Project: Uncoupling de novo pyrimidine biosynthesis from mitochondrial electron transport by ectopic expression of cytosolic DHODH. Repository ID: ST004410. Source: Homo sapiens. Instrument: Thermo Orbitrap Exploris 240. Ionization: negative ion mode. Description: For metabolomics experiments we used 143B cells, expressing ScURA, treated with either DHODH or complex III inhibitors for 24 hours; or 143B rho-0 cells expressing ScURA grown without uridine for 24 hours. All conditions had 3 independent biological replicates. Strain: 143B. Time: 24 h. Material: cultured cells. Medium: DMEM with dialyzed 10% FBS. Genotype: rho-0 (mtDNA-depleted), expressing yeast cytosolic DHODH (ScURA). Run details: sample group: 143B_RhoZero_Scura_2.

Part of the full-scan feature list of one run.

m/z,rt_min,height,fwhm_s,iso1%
365.124,8.04,3.1e5,8,-
191.020,8.04,1.7e5,6,-
731.257,8.05,2.8e5,5,-
167.035,8.05,2.3e5,10,-
165.019,8.05,1.9e5,9,-
114.020,8.07,9.8e5,11,-
548.191,8.07,8.9e5,8,-
60.999,8.07,6.3e5,12,-
60.986,8.07,6.0e5,12,-
156.030,8.07,4.1e5,12,-
328.128,8.07,2.7e5,9,-
217.083,8.07,2.2e5,11,-
91.022,8.08,8.1e5,68,-
130.051,8.08,7.5e5,11,-
115.004,8.08,3.7e5,9,-
243.099,8.08,3.2e5,11,-
175.038,8.08,1.9e5,12,-
470.167,8.08,1.8e5,6,-
449.107,8.10,3.5e5,7,-
351.093,8.10,3.0e5,15,-
116.072,8.10,1.7e5,5,-
213.017,8.10,9.9e4,8,-
343.091,8.12,3.3e5,7,-
103.999,8.12,2.2e5,48,-
166.994,8.12,1.7e5,7,-
199.000,8.13,1.6e5,5,-
511.124,8.15,2.0e5,10,-
293.176,8.15,1.9e5,40,-
131.035,8.16,2.0e5,11,-
414.097,8.19,1.4e5,9,-
84.009,8.21,3.5e5,14,-
328.059,8.21,3.2e5,12,-
161.046,8.21,2.8e5,31,-
359.193,8.21,2.5e5,7,-
285.271,8.21,2.0e5,30,-
273.038,8.22,3.1e5,9,-
90.971,8.22,1.2e5,12,-
88.004,8.22,1.2e5,10,-
334.126,8.24,3.2e5,11,-
341.108,8.24,2.6e5,20,-
488.161,8.24,2.0e5,9,-
61.002,8.26,2.5e5,21,-
185.155,8.26,1.7e5,10,-
209.013,8.26,1.7e5,13,-
203.067,8.27,3.9e5,10,-
354.993,8.27,3.7e5,7,-
354.072,8.27,2.9e5,9,-
356.992,8.27,1.7e5,6,-
213.186,8.27,1.3e5,7,-
194.906,8.29,9.1e5,7,-
116.929,8.29,8.8e5,4,-
300.049,8.29,3.6e5,11,-
404.104,8.29,2.7e5,9,-
318.060,8.29,2.2e5,6,-
165.041,8.29,2.1e5,29,-
291.084,8.29,1.4e5,7,-
229.083,8.30,5.6e5,10,-
352.996,8.30,3.8e5,10,-
248.984,8.30,3.8e5,9,-
474.146,8.30,2.2e5,7,-
237.134,8.30,2.0e5,15,-
165.019,8.30,1.9e5,7,-
352.106,8.32,1.0e6,7,-
270.932,8.32,8.3e5,9,-
478.090,8.32,4.4e5,8,-
192.988,8.32,4.2e5,9,-
233.078,8.32,3.9e5,10,-
134.047,8.32,3.7e5,14,-
365.001,8.32,2.5e5,7,-
340.041,8.32,2.0e5,7,-
304.044,8.33,5.7e5,7,-
103.004,8.33,3.0e5,8,-
402.986,8.33,2.8e5,6,-
274.104,8.33,2.1e5,7,-
121.041,8.33,2.0e5,4,-
100.986,8.33,1.8e5,28,-
513.122,8.35,6.7e5,8,-
60.999,8.35,5.9e5,8,-
326.961,8.35,2.2e5,6,-
326.026,8.35,1.9e5,7,-
213.150,8.35,1.8e5,14,-
205.960,8.35,1.7e5,10,-
212.963,8.35,1.4e5,7,-
71.014,8.36,2.1e5,33,-
205.160,8.36,1.5e5,11,-
319.044,8.38,6.4e5,8,-
241.217,8.38,3.3e5,34,-
171.066,8.38,1.2e5,7,-
60.986,8.39,6.1e5,5,-
185.155,8.39,1.3e5,9,-
67.342,8.41,9.3e5,4,-
341.004,8.41,8.2e5,6,-
259.022,8.41,3.9e5,9,-
199.000,8.41,2.1e5,14,-
61.000,8.43,5.6e5,10,-
323.029,8.43,3.4e5,9,-
313.044,8.43,2.5e5,8,-
74.033,8.43,1.5e5,10,-
60.975,8.43,1.5e5,10,-
116.929,8.44,7.7e5,8,-
60.987,8.44,5.8e5,12,-
246.968,8.44,3.0e5,11,-
511.107,8.44,2.4e5,13,-
798.053,8.44,2.2e5,7,-
199.134,8.44,1.6e5,40,-
100.040,8.44,1.2e5,4,-
776.073,8.46,2.4e5,6,-
60.985,8.46,2.2e5,32,-
87.045,8.46,1.9e5,22,-
269.249,8.46,1.8e5,11,-
143.108,8.46,1.8e5,13,-
650.037,8.46,1.7e5,16,-
67.342,8.47,1.2e6,7,-
339.992,8.47,3.3e5,7,-
89.043,8.47,2.1e5,25,-
340.973,8.47,1.9e5,7,-
85.030,8.47,1.9e5,63,-
67.454,8.47,1.8e5,7,-
184.955,8.47,1.4e5,8,-
121.041,8.47,1.2e5,6,-
210.029,8.49,6.4e5,9,-
269.916,8.49,4.2e5,7,-
258.038,8.49,4.0e5,11,-
216.945,8.49,2.8e5,7,-
356.999,8.49,1.7e5,5,-
99.009,8.50,7.1e5,11,-
246.955,8.50,6.1e5,5,-
508.987,8.50,4.6e5,6,-
380.026,8.50,2.6e5,6,-
162.982,8.50,2.5e5,21,-
429.020,8.50,1.4e5,6,-
398.955,8.52,7.6e5,8,-
596.020,8.52,4.1e5,8,-
445.122,8.52,3.8e5,7,-
346.055,8.53,3.0e5,7,-
273.038,8.53,1.5e5,5,-
613.140,8.57,8.4e5,9,24
226.864,8.57,4.6e5,9,-
173.009,8.57,1.9e5,6,-
315.012,8.58,8.6e5,6,-
448.004,8.60,4.0e5,13,-
244.940,8.60,2.9e5,8,-
233.078,8.61,2.7e5,6,-
205.160,8.61,2.1e5,8,-
281.161,8.61,1.2e5,9,-
61.000,8.63,5.8e5,5,-
297.107,8.63,1.9e5,7,-
166.996,8.64,5.1e5,5,-
313.018,8.64,3.7e5,5,-
375.033,8.68,4.2e5,5,-
264.973,8.68,3.2e5,5,-
347.039,8.68,2.8e5,6,-
200.950,8.68,2.0e5,8,-
103.004,8.71,2.5e5,9,-
170.997,8.71,1.9e5,6,-
523.999,8.72,4.7e5,4,-
184.961,8.72,2.5e5,25,-
237.134,8.72,2.3e5,12,-
194.997,8.72,1.5e5,6,-
608.836,8.74,5.9e5,4,-
266.968,8.74,4.2e5,4,-
610.800,8.75,1.3e6,24,-
510.859,8.75,9.1e5,6,-
334.880,8.75,6.6e5,11,-
534.804,8.75,3.3e5,9,-
194.939,8.78,4.7e5,8,-
194.951,8.78,4.5e5,8,-
118.952,8.78,2.2e5,12,-
294.928,8.80,6.3e5,12,-
489.993,8.80,2.2e5,9,-
199.000,8.80,2.0e5,16,-
179.056,8.82,1.1e6,10,-
742.333,8.82,6.4e5,12,-
254.913,8.82,5.4e5,6,-
880.785,8.82,3.2e5,12,-
174.947,8.82,2.8e5,10,-
165.041,8.82,2.7e5,8,-
392.904,8.82,2.4e5,8,-
178.940,8.83,9.3e5,9,-
60.986,8.83,6.3e5,7,-
791.321,8.83,5.8e5,10,-
171.103,8.83,3.9e5,26,-
156.946,8.83,2.8e5,18,-
61.005,8.83,2.2e5,33,-
782.808,8.85,8.4e5,12,-
132.946,8.85,5.1e5,5,-
60.990,8.86,5.2e5,10,-
308.058,8.86,2.0e5,12,-
87.045,8.86,1.9e5,17,-
226.862,8.89,7.3e5,19,-
840.310,8.89,5.9e5,4,-
356.999,8.91,5.9e5,11,-
128.035,8.91,3.9e5,24,-
237.134,8.91,3.2e5,8,-
259.022,8.93,9.7e5,7,-
230.991,8.93,8.0e5,9,-
472.933,8.93,3.7e5,14,-
96.972,8.93,3.7e5,10,-
199.000,8.93,3.1e5,21,-
185.118,8.93,3.1e5,23,-
572.906,8.93,2.8e5,11,-
276.980,8.94,9.2e5,11,-
221.060,8.94,4.1e5,14,-
199.134,8.94,2.2e5,6,-
374.956,8.96,4.8e5,10,-
570.911,8.96,4.3e5,13,-
278.975,8.96,2.9e5,12,-
271.228,8.96,1.9e5,5,-
232.990,8.97,3.4e5,11,-
72.993,8.97,3.2e5,11,-
275.022,8.97,2.4e5,7,-
88.040,8.97,2.3e5,8,-
71.014,8.99,1.1e6,9,-
706.813,8.99,2.9e5,13,-
189.052,9.01,4.9e5,9,-
668.888,9.01,3.6e5,8,-
534.804,9.01,3.2e5,15,-
68.996,9.01,2.4e5,13,-
226.863,9.02,5.2e5,22,-
102.056,9.02,1.6e5,6,-
510.859,9.04,9.6e5,12,-
670.883,9.04,1.5e5,6,-
266.968,9.05,1.2e6,10,-
129.056,9.05,4.7e5,37,-
82.030,9.05,1.5e5,5,-
370.910,9.07,2.6e5,17,-
338.988,9.07,2.4e5,7,-
269.249,9.07,1.8e5,13,-
118.952,9.07,1.6e5,5,-
532.841,9.08,4.3e5,12,-
387.009,9.08,4.3e5,13,-
630.818,9.08,3.4e5,10,-
364.944,9.08,2.7e5,8,-
143.071,9.08,2.6e5,6,-
468.887,9.08,1.9e5,9,-
216.928,9.10,7.3e5,32,-
272.934,9.10,5.7e5,21,-
80.965,9.10,5.0e5,66,-
198.918,9.10,3.1e5,39,-
88.040,9.10,2.8e5,8,-
185.155,9.10,1.7e5,15,-
289.033,9.11,7.6e5,11,-
239.140,9.11,1.7e5,10,-
165.041,9.11,1.4e5,8,-
60.991,9.15,9.1e5,11,-
434.864,9.15,3.6e5,12,-
254.913,9.16,5.0e5,21,-
170.997,9.16,2.5e5,33,-
336.888,9.16,1.9e5,5,-
152.986,9.18,7.8e5,7,-
723.908,9.18,1.5e5,7,-
61.000,9.19,4.9e5,10,-
103.999,9.19,2.0e5,9,-
625.948,9.22,1.2e6,17,-
821.901,9.22,2.1e5,9,-
516.973,9.24,4.7e5,11,-
562.906,9.24,3.7e5,11,-
289.115,9.24,3.1e5,7,-
524.962,9.24,2.8e5,5,-
264.474,9.24,2.5e5,7,-
90.971,9.24,2.0e5,20,-
184.961,9.24,2.0e5,27,-
166.994,9.24,1.7e5,11,-
87.045,9.24,1.3e5,10,-
197.895,9.26,1.1e6,6,-
745.906,9.26,2.5e5,11,-
565.961,9.26,1.9e5,6,-
659.885,9.26,1.9e5,6,-
545.968,9.26,1.9e5,10,-
82.030,9.26,1.8e5,23,-
723.925,9.27,6.6e5,15,-
561.908,9.27,5.5e5,11,-
701.942,9.27,5.1e5,9,-
543.935,9.27,3.6e5,10,-
573.950,9.27,3.1e5,7,-
625.934,9.27,3.1e5,15,-
280.450,9.27,3.0e5,11,-
427.025,9.27,2.8e5,10,-
426.012,9.27,2.6e5,6,-
126.498,9.27,1.7e5,7,-
195.992,9.29,2.4e5,6,-
576.951,9.29,2.0e5,12,-
157.123,9.30,2.7e5,24,-
300.039,9.30,1.5e5,5,-
94.981,9.32,9.4e5,161,-
527.970,9.32,8.6e5,12,-
681.953,9.32,4.9e5,7,-
604.968,9.32,3.8e5,11,-
237.134,9.32,2.4e5,28,-
89.043,9.32,1.5e5,15,-
96.960,9.33,6.3e5,27,-
308.978,9.33,3.5e5,10,-
362.050,9.35,3.9e5,10,-
273.013,9.35,3.6e5,9,-
263.977,9.35,1.4e5,6,-
132.030,9.36,6.4e5,9,-
319.044,9.36,4.4e5,12,-
273.003,9.36,2.7e5,8,-
182.964,9.38,5.2e5,22,-
349.053,9.38,4.0e5,8,-
162.982,9.38,2.5e5,35,-
88.040,9.38,1.4e5,8,-
197.895,9.39,6.5e5,4,-
742.068,9.41,2.5e5,7,-
356.999,9.41,2.1e5,7,-
285.271,9.41,1.6e5,6,-
259.022,9.43,5.0e5,9,-
134.047,9.43,2.4e5,16,-
68.996,9.44,2.3e5,21,-
532.841,9.44,1.7e5,7,-
275.089,9.46,6.1e5,7,-
401.050,9.46,4.8e5,9,-
61.006,9.46,1.7e5,7,-
285.073,9.47,7.0e5,8,-
60.996,9.47,6.5e5,10,-
102.056,9.47,1.4e5,7,-
136.962,9.49,1.4e5,23,-
60.991,9.50,1.3e6,6,-
194.906,9.50,6.2e5,4,-
61.000,9.50,6.0e5,7,-
149.009,9.50,2.2e5,21,-
178.884,9.50,1.5e5,14,-
489.076,9.52,1.2e6,8,-
238.910,9.52,3.0e5,25,-
85.030,9.52,1.6e5,5,-
434.864,9.52,1.5e5,12,-
281.249,9.54,3.8e5,11,-
115.076,9.54,1.9e5,8,-
130.087,9.54,1.7e5,4,-
237.983,9.54,1.7e5,11,-
138.971,9.54,1.5e5,6,-
430.993,9.55,1.1e5,7,-
370.978,9.57,6.9e5,7,-
103.999,9.57,3.0e5,18,-
282.963,9.57,2.9e5,12,-
118.952,9.57,2.3e5,39,-
185.082,9.57,1.4e5,7,-
236.991,9.58,2.3e5,8,-
165.041,9.58,1.6e5,8,-
224.916,9.58,1.5e5,6,-
116.929,9.61,1.2e6,5,-
284.911,9.61,1.1e6,5,-
168.981,9.61,5.2e5,11,-
100.986,9.61,2.6e5,26,-
667.064,9.61,1.7e5,7,-
282.953,9.64,5.0e5,4,-
300.040,9.64,3.9e5,9,-
71.014,9.64,2.2e5,7,-
259.022,9.64,2.2e5,8,-
338.066,9.64,1.5e5,7,-
392.892,9.66,2.1e5,27,-
744.084,9.68,3.0e5,9,-
174.947,9.68,2.8e5,30,-
294.916,9.68,2.4e5,23,-
89.043,9.68,2.0e5,8,-
85.030,9.68,1.9e5,6,-
88.040,9.68,1.8e5,5,-
611.145,9.68,1.7e5,8,-
60.987,9.71,3.9e5,7,-
60.981,9.71,2.7e5,35,-
196.939,9.71,2.3e5,30,-
241.217,9.72,3.4e5,17,-
371.538,9.72,2.2e5,8,-
275.089,9.74,2.6e5,8,-
336.887,9.74,2.3e5,29,-
98.967,9.76,3.4e5,8,-
84.009,9.77,3.3e5,26,-
158.944,9.77,2.6e5,34,-
198.992,9.77,2.2e5,9,-
260.892,9.77,1.6e5,8,-
588.075,9.79,6.4e5,7,-
226.865,9.79,4.1e5,5,-
308.058,9.79,2.0e5,37,-
115.004,9.80,1.7e5,10,-
88.988,9.82,5.0e5,15,-
90.971,9.82,2.2e5,14,-
229.046,9.82,1.8e5,9,-
261.073,9.83,8.9e5,8,-
247.057,9.83,5.9e5,8,-
414.044,9.83,3.7e5,4,-
71.014,9.83,2.0e5,13,-
88.004,9.83,1.8e5,9,-
166.975,9.85,8.5e5,7,-
228.051,9.87,9.5e5,7,-
199.000,9.87,2.1e5,41,-
138.971,9.88,7.4e5,9,-
266.900,9.88,4.1e5,5,-
281.161,9.88,1.7e5,29,-
344.029,9.90,1.2e6,6,-
264.943,9.91,1.0e6,6,-
194.937,9.91,6.8e5,14,-
87.009,9.91,5.0e5,27,-
216.919,9.91,3.3e5,16,-
269.249,9.91,1.8e5,31,-
275.018,9.91,1.5e5,19,-
251.962,9.93,2.6e5,7,-
216.909,9.94,1.1e6,9,-
60.996,9.94,7.1e5,4,-
257.240,9.94,3.7e5,68,-
98.956,9.94,3.4e5,10,-
